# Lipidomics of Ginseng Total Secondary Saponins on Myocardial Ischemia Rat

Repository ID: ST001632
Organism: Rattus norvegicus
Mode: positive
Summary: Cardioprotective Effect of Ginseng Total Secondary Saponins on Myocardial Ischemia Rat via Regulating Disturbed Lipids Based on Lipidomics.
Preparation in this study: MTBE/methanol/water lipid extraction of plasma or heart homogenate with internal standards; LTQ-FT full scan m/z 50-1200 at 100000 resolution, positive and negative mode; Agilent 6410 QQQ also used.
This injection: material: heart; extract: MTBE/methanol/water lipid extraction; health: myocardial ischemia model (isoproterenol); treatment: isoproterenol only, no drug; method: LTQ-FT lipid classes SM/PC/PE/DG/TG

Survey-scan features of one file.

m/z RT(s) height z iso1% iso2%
701.493 200 6.1e4 1 42 9
679.511 200 4.4e4 1 35 -
696.537 200 1.1e4 1 40 -
814.577 206 4.7e4 1 43 12
792.595 206 1.0e4 1 42 -
809.621 206 5.9e3 - - -
927.661 211 1.2e4 1 46 -
415.169 236 4.1e4 1 21 -
500.379 298 5.2e3 - - -
505.335 298 5.2e3 - - -
590.237 333 1.8e4 1 41 -
594.160 387 1.4e4 1 33 -
663.290 404 7.5e3 1 36 -
620.295 409 1.8e4 - - -
625.251 409 1.5e4 - - -
603.269 413 3.1e4 - - -
542.324 418 9.4e3 - - -
604.272 418 7.4e3 - - -
468.308 420 6.4e3 - - -
500.277 422 3.2e4 1 23 -
702.496 422 1.4e4 - - -
522.259 422 6.3e3 - - -
518.324 422 5.4e3 - - -
614.329 428 3.6e4 1 27 -
814.577 428 3.5e4 1 41 12
494.324 428 2.7e4 1 31 -
792.594 428 1.2e4 1 36 -
619.285 428 1.1e4 - - -
597.303 428 9.8e3 - - -
927.661 428 8.4e3 - - -
662.330 428 5.8e3 - - -
638.329 429 9.4e4 1 30 -
701.493 429 3.7e4 - - -
679.511 429 2.2e4 1 35 -
665.266 429 6.9e3 - - -
643.284 430 2.8e4 1 35 -
621.303 430 2.1e4 1 34 -
603.292 430 5.3e3 - - -
570.282 433 4.2e4 1 24 -
522.283 433 1.2e4 - - -
592.264 433 7.7e3 - - -
809.621 433 6.6e3 - - -
546.282 436 3.3e4 1 23 -
478.322 437 1.6e4 1 36 -
494.324 441 2.0e4 - - -
639.333 441 8.6e3 - - -
630.192 442 1.1e4 - - -
690.249 444 8.5e3 - - -
526.314 446 2.1e4 - - -
568.339 447 8.2e5 1 30 4
590.322 447 8.0e4 1 34 -
594.336 447 1.7e4 - - -
542.322 448 9.4e4 - - -
520.340 449 1.4e6 1 26 -
544.324 450 2.0e4 - - -
1063.673 451 5.9e4 - - -
566.321 451 4.4e4 - - -
1063.481 451 1.8e4 - - -
544.339 452 1.5e6 1 30 4
1087.673 452 5.7e4 1 61 -
526.293 453 5.2e5 1 31 -
1069.625 453 1.3e5 - - -
1051.578 453 1.2e5 1 47 -
1027.578 456 1.6e5 1 43 -
478.293 456 4.4e4 - - -
502.293 458 1.2e6 1 24 3
1003.578 458 4.5e5 1 60 17
568.340 458 1.4e5 1 32 -
524.275 458 6.7e4 - - -
503.285 458 1.5e4 - - -
1021.625 460 4.4e4 - - -
520.340 461 3.8e5 1 29 -
1045.625 461 4.9e4 1 53 -
566.321 464 2.1e4 - - -
548.275 465 2.6e4 - - -
570.355 466 1.4e5 1 33 -
478.293 466 9.2e4 1 23 -
525.278 466 2.1e4 - - -
502.293 467 9.3e5 1 25 3
1003.579 467 1.8e5 1 62 16
979.578 467 5.8e4 - - -
524.275 468 8.7e4 - - -
702.496 468 7.5e3 - - -
1029.594 469 5.1e4 1 72 -
1055.609 470 1.8e4 - - -
496.340 471 6.7e5 1 25 2
528.308 471 3.6e5 1 26 -
550.290 471 2.5e4 - - -
1023.641 471 2.5e4 1 54 -
997.625 471 1.9e4 - - -
518.322 472 5.6e4 1 24 -
524.298 473 2.4e4 1 25 -
514.293 473 2.0e4 - - -
546.355 474 4.5e4 1 32 -
471.248 477 8.6e3 - - -
490.293 478 3.1e4 1 29 -
454.293 478 2.9e4 1 20 -
473.266 478 1.6e4 - - -
495.248 478 1.1e4 - - -
449.266 478 1.1e4 - - -
